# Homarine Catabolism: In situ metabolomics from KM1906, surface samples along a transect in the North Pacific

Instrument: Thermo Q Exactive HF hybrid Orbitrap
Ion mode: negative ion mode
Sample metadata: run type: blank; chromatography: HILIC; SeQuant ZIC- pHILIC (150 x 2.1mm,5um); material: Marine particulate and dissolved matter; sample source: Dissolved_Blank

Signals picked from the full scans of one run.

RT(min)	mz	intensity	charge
7.32	117.928	5.3e4	-
7.33	61.115	1.9e5	-
7.33	133.050	1.2e5	-
7.35	88.003	5.9e4	-
7.35	124.990	5.3e4	-
7.36	121.028	2.8e5	-
7.38	215.082	8.2e4	-
7.38	143.070	5.3e4	-
7.39	211.912	3.0e5	-
7.39	61.969	6.5e4	-
7.39	95.028	5.8e4	-
7.41	212.235	2.2e5	-
7.41	336.327	9.4e4	-
7.42	194.973	5.4e4	-
7.46	168.049	9.7e4	-
7.46	135.970	9.0e4	-
7.46	346.957	7.2e4	-
7.46	188.035	6.2e4	-
7.47	103.039	9.5e4	-
7.47	71.013	7.2e4	-
7.49	169.098	9.9e4	-
7.49	173.994	8.9e4	-
7.49	170.027	7.5e4	-
7.49	174.986	6.7e4	-
7.49	215.082	6.4e4	-
7.49	117.018	6.1e4	-
7.49	61.027	5.2e4	-
7.50	116.071	1.8e5	-
7.52	113.060	4.7e4	-
7.53	131.083	1.5e5	-
7.53	283.629	6.9e4	-
7.55	178.071	2.9e5	-
7.55	105.045	2.0e5	-
7.55	120.056	1.9e5	-
7.56	112.998	7.4e4	-
7.56	88.039	4.1e4	-
7.58	61.017	2.9e5	-
7.58	124.031	4.5e4	-
7.59	137.023	2.6e5	-
7.59	61.115	2.4e5	-
